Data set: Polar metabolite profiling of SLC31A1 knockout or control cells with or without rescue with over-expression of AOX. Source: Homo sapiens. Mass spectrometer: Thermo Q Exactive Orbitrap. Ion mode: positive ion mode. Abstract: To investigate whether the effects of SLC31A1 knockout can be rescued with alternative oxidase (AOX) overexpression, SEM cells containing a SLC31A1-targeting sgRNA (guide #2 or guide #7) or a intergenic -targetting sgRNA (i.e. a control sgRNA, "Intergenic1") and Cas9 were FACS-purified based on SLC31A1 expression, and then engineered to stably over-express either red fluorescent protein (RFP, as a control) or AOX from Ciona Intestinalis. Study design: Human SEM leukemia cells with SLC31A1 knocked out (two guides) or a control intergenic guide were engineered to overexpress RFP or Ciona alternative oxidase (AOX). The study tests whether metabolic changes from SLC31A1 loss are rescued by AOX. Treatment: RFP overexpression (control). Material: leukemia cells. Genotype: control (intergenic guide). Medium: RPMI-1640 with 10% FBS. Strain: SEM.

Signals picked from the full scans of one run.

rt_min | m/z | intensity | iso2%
9.94 | 512.160 | 4.5e4 | -
9.94 | 133.069 | 4.1e4 | -
9.97 | 189.196 | 3.0e5 | -
9.97 | 215.055 | 2.9e5 | -
9.97 | 184.141 | 2.1e5 | -
9.97 | 615.150 | 2.0e5 | -
9.97 | 451.119 | 1.5e5 | -
9.97 | 260.053 | 9.0e4 | -
9.97 | 126.055 | 8.6e4 | -
9.97 | 166.015 | 7.9e4 | -
9.97 | 184.091 | 7.6e4 | -
9.97 | 166.129 | 6.7e4 | -
9.97 | 259.092 | 6.2e4 | -
9.97 | 469.129 | 4.2e4 | -
9.99 | 233.066 | 3.5e5 | -
9.99 | 260.076 | 3.2e5 | -
9.99 | 141.018 | 2.3e5 | -
9.99 | 392.118 | 1.9e5 | -
9.99 | 276.118 | 1.4e5 | -
9.99 | 306.082 | 1.1e5 | -
9.99 | 156.029 | 7.6e4 | -
9.99 | 351.091 | 7.6e4 | -
9.99 | 278.123 | 7.0e4 | -
9.99 | 233.077 | 6.7e4 | -
9.99 | 178.071 | 6.5e4 | -
9.99 | 384.076 | 6.4e4 | -
9.99 | 222.097 | 6.0e4 | -
9.99 | 141.066 | 5.9e4 | -
9.99 | 217.082 | 5.1e4 | -
9.99 | 154.050 | 4.9e4 | -
9.99 | 445.977 | 4.2e4 | -
10.02 | 129.018 | 2.6e5 | -
10.02 | 112.039 | 2.1e5 | -
10.02 | 757.081 | 1.9e5 | -
10.02 | 197.045 | 7.6e4 | -
10.02 | 398.128 | 6.5e4 | -
10.02 | 309.227 | 5.7e4 | -
10.02 | 132.102 | 3.9e4 | -
10.04 | 322.076 | 3.5e5 | -
10.04 | 371.059 | 6.9e4 | -
10.04 | 129.066 | 5.9e4 | -
10.04 | 262.092 | 5.7e4 | -
10.04 | 184.101 | 5.3e4 | -
10.04 | 388.086 | 3.8e4 | -
10.07 | 325.076 | 2.5e5 | -
10.07 | 266.087 | 2.5e5 | -
10.07 | 414.076 | 1.6e5 | -
10.07 | 245.066 | 1.1e5 | -
10.07 | 335.097 | 9.5e4 | -
10.07 | 273.072 | 9.2e4 | -
10.07 | 396.112 | 8.4e4 | -
10.07 | 244.045 | 7.5e4 | -
10.07 | 318.080 | 7.1e4 | -
10.07 | 658.025 | 6.7e4 | -
10.07 | 195.088 | 4.9e4 | -
10.07 | 172.116 | 4.1e4 | -
10.07 | 360.091 | 3.5e4 | -
10.09 | 231.011 | 2.7e5 | -
10.09 | 180.087 | 1.1e5 | -
10.09 | 226.056 | 1.1e5 | -
10.09 | 269.099 | 1.1e5 | -
10.09 | 481.099 | 7.5e4 | -
10.09 | 202.180 | 5.7e4 | -
10.09 | 287.039 | 5.1e4 | -
10.09 | 444.078 | 4.9e4 | -
10.09 | 159.029 | 4.7e4 | -
10.09 | 344.058 | 4.5e4 | -
10.09 | 259.044 | 3.9e4 | -
10.09 | 228.050 | 3.7e4 | -
10.09 | 110.060 | 3.4e4 | -
10.12 | 241.031 | 1.5e5 | -
10.12 | 164.055 | 1.0e5 | -
10.12 | 277.066 | 9.1e4 | -
10.12 | 381.042 | 8.7e4 | -
10.12 | 251.041 | 6.7e4 | -
10.12 | 139.050 | 6.3e4 | -
10.12 | 134.118 | 6.1e4 | -
10.12 | 388.144 | 5.7e4 | -
10.12 | 301.066 | 5.1e4 | -
10.12 | 290.087 | 4.9e4 | -
10.12 | 169.061 | 3.5e4 | -
10.12 | 544.152 | 3.5e4 | -
10.14 | 248.076 | 3.3e5 | -
10.14 | 206.066 | 1.2e5 | -
10.14 | 166.098 | 7.2e4 | -
10.14 | 595.112 | 7.0e4 | -
10.14 | 461.015 | 5.8e4 | -
10.14 | 349.134 | 5.7e4 | -
10.14 | 297.060 | 5.7e4 | -
10.14 | 187.071 | 5.3e4 | -
10.14 | 412.107 | 5.2e4 | -
10.14 | 234.061 | 5.0e4 | -
10.14 | 422.140 | 3.7e4 | -
10.14 | 127.050 | 3.2e4 | -
10.17 | 363.053 | 2.1e5 | -
10.17 | 358.097 | 1.9e5 | -
10.17 | 359.069 | 1.6e5 | -
10.17 | 246.061 | 1.3e5 | -
10.17 | 209.003 | 1.2e5 | -
10.17 | 248.124 | 1.1e5 | -
